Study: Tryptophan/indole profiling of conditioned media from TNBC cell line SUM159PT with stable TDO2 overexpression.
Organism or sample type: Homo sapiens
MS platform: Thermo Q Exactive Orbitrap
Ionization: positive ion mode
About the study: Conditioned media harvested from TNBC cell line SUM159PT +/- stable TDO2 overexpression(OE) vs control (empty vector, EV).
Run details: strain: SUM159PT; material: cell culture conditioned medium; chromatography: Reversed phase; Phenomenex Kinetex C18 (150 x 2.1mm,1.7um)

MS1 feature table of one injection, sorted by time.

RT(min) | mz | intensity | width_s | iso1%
2.55 | 89.068 | 5.0e4 | 2 | -
2.55 | 319.284 | 3.0e4 | 2 | 22
2.55 | 336.311 | 2.1e4 | 2 | 21
2.55 | 364.342 | 9.1e3 | 3 | -
2.55 | 357.240 | 2.9e3 | 4 | -
2.55 | 112.062 | 2.2e3 | 18 | -
2.55 | 877.571 | 2.1e3 | 18 | -
2.56 | 275.258 | 1.2e4 | 3 | -
2.56 | 733.556 | 8.6e3 | 14 | -
2.56 | 840.525 | 6.6e3 | 6 | -
2.56 | 876.475 | 3.8e3 | 4 | 70
2.56 | 746.605 | 3.8e3 | 15 | -
2.56 | 730.538 | 3.3e3 | 4 | -
2.56 | 835.529 | 3.2e3 | 14 | -
2.56 | 798.540 | 3.1e3 | 3 | -
2.56 | 810.521 | 2.6e3 | 6 | -
2.56 | 311.255 | 2.3e3 | 4 | -
2.56 | 140.986 | 2.1e3 | 13 | -
2.56 | 746.561 | 2.1e3 | 24 | -
2.57 | 760.584 | 1.4e5 | 21 | 48
2.57 | 808.582 | 3.1e4 | 11 | 53
2.57 | 832.511 | 2.4e4 | 21 | 54
2.57 | 104.107 | 2.2e4 | 5 | -
2.57 | 297.240 | 1.6e4 | 3 | -
2.57 | 352.321 | 9.2e3 | 3 | 24
2.57 | 811.667 | 7.4e3 | 11 | 58
2.57 | 754.535 | 6.1e3 | 6 | 46
2.57 | 374.303 | 4.5e3 | 3 | -
2.57 | 678.507 | 3.7e3 | 6 | 39
2.57 | 813.619 | 3.6e3 | 6 | 69
2.57 | 707.541 | 3.0e3 | 5 | -
2.57 | 719.541 | 3.0e3 | 4 | -
2.57 | 772.525 | 2.1e3 | 7 | -
2.57 | 81.729 | 2.1e3 | 10 | -
2.57 | 277.062 | 2.0e3 | 6 | -
2.58 | 786.600 | 1.0e5 | 27 | 49
2.58 | 734.569 | 1.0e5 | 22 | 47
2.58 | 782.566 | 4.9e4 | 14 | 49
2.58 | 756.551 | 3.3e4 | 11 | 49
2.58 | 856.511 | 2.9e4 | 14 | 51
2.58 | 758.569 | 1.9e4 | 27 | 51
2.58 | 744.553 | 1.2e4 | 8 | -
2.58 | 878.493 | 1.1e4 | 8 | 47
2.58 | 854.494 | 1.0e4 | 14 | -
2.58 | 768.553 | 9.1e3 | 8 | 62
2.58 | 84.508 | 7.0e3 | 21 | -
2.58 | 830.494 | 6.7e3 | 14 | 63
2.58 | 813.682 | 6.5e3 | 6 | 46
2.58 | 228.232 | 5.7e3 | 3 | -
2.58 | 87.398 | 5.3e3 | 8 | -
2.58 | 81.617 | 5.1e3 | 10 | -
2.58 | 834.597 | 3.5e3 | 11 | 38
2.58 | 900.476 | 3.4e3 | 13 | -
2.58 | 876.569 | 3.2e3 | 9 | -
2.58 | 867.543 | 3.1e3 | 13 | 70
2.58 | 842.524 | 3.1e3 | 3 | -
2.58 | 771.573 | 2.9e3 | 8 | -
2.58 | 783.068 | 2.3e3 | 18 | -
2.58 | 398.173 | 2.1e3 | 11 | -
2.59 | 399.358 | 4.3e3 | 5 | -
2.59 | 807.570 | 2.3e3 | 14 | -
2.60 | 89.507 | 2.2e3 | 10 | -
2.61 | 808.512 | 1.3e4 | 21 | -
2.61 | 531.386 | 6.6e3 | 4 | -
2.61 | 570.457 | 6.4e3 | 3 | 36
2.61 | 718.538 | 6.3e3 | 6 | -
2.61 | 575.413 | 5.1e3 | 3 | -
2.61 | 614.483 | 3.9e3 | 4 | -
2.61 | 84.619 | 3.5e3 | 15 | -
2.61 | 87.510 | 2.6e3 | 7 | -
2.61 | 184.073 | 2.2e3 | 13 | -
2.61 | 86.950 | 2.2e3 | 7 | -
2.61 | 619.439 | 2.1e3 | 5 | -
2.61 | 198.149 | 2.1e3 | 11 | -
2.61 | 748.584 | 2.0e3 | 7 | -
2.62 | 526.431 | 1.1e4 | 4 | -
2.62 | 482.405 | 1.1e4 | 4 | -
2.62 | 737.578 | 3.0e3 | 9 | -
2.62 | 357.147 | 2.4e3 | 11 | -
2.62 | 199.180 | 2.2e3 | 21 | -
2.62 | 747.608 | 2.1e3 | 10 | -
2.63 | 90.977 | 4.5e4 | 11 | -
2.63 | 73.028 | 3.0e3 | 26 | -
2.64 | 239.149 | 2.2e3 | 7 | -
2.64 | 198.862 | 2.0e3 | 6 | -
2.65 | 399.308 | 4.1e4 | 4 | 24
2.65 | 443.334 | 2.9e4 | 4 | 22
2.65 | 377.326 | 1.6e4 | 4 | 31
2.65 | 438.378 | 1.6e4 | 4 | 25
2.65 | 487.360 | 1.0e4 | 4 | 29
2.65 | 422.384 | 8.6e3 | 4 | 24
2.65 | 195.123 | 5.7e3 | 4 | -
2.65 | 421.352 | 5.4e3 | 4 | -
2.65 | 466.410 | 4.5e3 | 3 | -
2.65 | 425.287 | 2.9e3 | 2 | -
2.65 | 200.071 | 2.8e3 | 7 | -
2.65 | 355.282 | 4.5e4 | 4 | 21
2.65 | 394.352 | 2.6e4 | 4 | 22
2.65 | 350.326 | 1.5e4 | 4 | 19
2.65 | 151.096 | 7.4e3 | 4 | -
2.65 | 107.070 | 3.8e3 | 6 | -
2.65 | 465.378 | 2.8e3 | 4 | -
2.65 | 740.519 | 2.4e3 | 16 | -
2.65 | 371.256 | 2.2e3 | 4 | -
2.66 | 311.255 | 8.0e3 | 5 | 14
2.67 | 239.106 | 1.7e4 | 8 | -
2.67 | 378.357 | 4.5e3 | 4 | 24
2.67 | 87.398 | 4.0e3 | 4 | -
2.67 | 84.619 | 2.5e3 | 8 | -
2.68 | 333.300 | 3.7e3 | 4 | -
2.71 | 74.096 | 4.9e4 | 4 | -
2.71 | 110.020 | 2.4e4 | 22 | -
2.71 | 84.057 | 1.1e4 | 9 | -
2.71 | 224.988 | 3.3e3 | 2 | -
2.71 | 767.539 | 2.5e3 | 28 | -
2.75 | 223.988 | 2.6e4 | 27 | -
2.75 | 87.398 | 5.0e3 | 6 | -
2.75 | 704.522 | 3.3e3 | 9 | -
2.75 | 753.561 | 2.3e3 | 7 | -
2.75 | 81.728 | 2.1e3 | 5 | -
2.77 | 256.263 | 1.4e4 | 3 | 18
2.77 | 98.984 | 3.7e3 | 14 | -
2.77 | 104.107 | 4.4e4 | 4 | -
2.77 | 84.057 | 1.2e4 | 4 | -
2.77 | 105.039 | 3.1e3 | 4 | -
2.77 | 75.055 | 2.5e3 | 8 | -
2.78 | 101.071 | 3.0e5 | 20 | -
2.78 | 84.064 | 8.2e4 | 7 | -
2.78 | 74.096 | 6.8e4 | 6 | -
2.78 | 76.039 | 1.1e4 | 15 | -
2.78 | 122.924 | 5.4e3 | 5 | -
2.78 | 140.082 | 4.4e3 | 4 | -
2.78 | 106.950 | 3.3e3 | 8 | -
2.79 | 111.020 | 1.4e4 | 21 | -
2.79 | 105.046 | 2.2e3 | 6 | -
2.80 | 282.279 | 5.4e3 | 3 | -
2.80 | 840.525 | 4.9e3 | 6 | -
2.80 | 109.521 | 3.4e3 | 15 | -
2.80 | 807.570 | 2.0e3 | 6 | -
2.81 | 124.087 | 7.6e4 | 18 | -
2.81 | 752.558 | 4.8e3 | 3 | -
2.81 | 540.446 | 4.3e3 | 2 | -
2.81 | 766.535 | 3.7e3 | 6 | -
2.81 | 867.543 | 3.5e3 | 4 | -
2.81 | 880.503 | 3.1e3 | 7 | -
2.81 | 178.991 | 2.8e3 | 9 | -
2.81 | 852.476 | 2.7e3 | 19 | -
2.81 | 806.495 | 2.6e3 | 23 | -
2.81 | 84.619 | 2.6e3 | 5 | -
2.81 | 135.117 | 2.2e3 | 47 | -
2.82 | 496.420 | 4.6e3 | 4 | -
2.83 | 457.349 | 7.5e3 | 4 | -
2.83 | 112.087 | 6.4e3 | 3 | -
2.83 | 391.341 | 4.1e3 | 4 | -
2.83 | 452.394 | 3.9e3 | 4 | -
2.83 | 584.473 | 2.1e3 | 4 | -
2.84 | 413.323 | 1.3e4 | 3 | 18
2.84 | 408.368 | 7.7e3 | 4 | 33
2.84 | 392.373 | 4.3e3 | 2 | -
2.84 | 213.141 | 4.1e3 | 3 | -
2.84 | 87.398 | 3.3e3 | 4 | -
2.84 | 151.096 | 3.3e3 | 5 | -
2.84 | 436.399 | 3.1e3 | 3 | -
2.85 | 74.096 | 6.0e4 | 3 | -
2.85 | 89.068 | 5.1e4 | 8 | -
2.85 | 369.297 | 2.8e4 | 3 | 18
2.85 | 364.342 | 7.0e3 | 3 | -
2.85 | 79.990 | 6.4e3 | 4 | -
2.85 | 122.924 | 5.1e3 | 4 | -
2.86 | 325.271 | 5.4e3 | 5 | -
2.86 | 376.318 | 2.8e3 | 4 | -
2.87 | 74.096 | 4.9e4 | 2 | -
2.87 | 354.336 | 7.4e3 | 3 | -
2.87 | 408.308 | 5.2e3 | 3 | -
2.87 | 209.153 | 5.0e3 | 3 | -
2.87 | 107.070 | 3.1e3 | 8 | -
2.87 | 336.326 | 2.3e3 | 10 | -
2.89 | 540.446 | 4.8e3 | 2 | -
2.89 | 84.508 | 3.4e3 | 5 | -
2.89 | 545.402 | 2.6e3 | 7 | -
2.90 | 84.058 | 4.7e3 | 2 | -
2.90 | 199.180 | 2.1e3 | 45 | -
2.91 | 74.096 | 5.2e4 | 3 | -
2.91 | 501.376 | 3.9e3 | 3 | -
2.91 | 140.082 | 3.6e3 | 3 | -
2.92 | 89.068 | 4.7e4 | 2 | -
2.93 | 226.180 | 1.6e4 | 8 | 14
2.93 | 209.153 | 4.4e3 | 3 | -
2.93 | 198.185 | 2.8e3 | 7 | -
2.94 | 228.196 | 2.4e4 | 8 | 12
2.94 | 104.107 | 1.6e4 | 2 | -
2.94 | 244.191 | 1.4e4 | 4 | 15
2.94 | 408.308 | 5.1e3 | 3 | -
2.94 | 369.428 | 2.0e3 | 17 | -
2.94 | 84.064 | 6.1e4 | 4 | -
2.97 | 103.955 | 5.0e3 | 8 | -
2.98 | 74.096 | 8.1e4 | 9 | -
2.98 | 89.068 | 6.7e4 | 5 | -
2.98 | 368.425 | 7.0e3 | 13 | -
2.98 | 781.555 | 4.8e3 | 4 | -
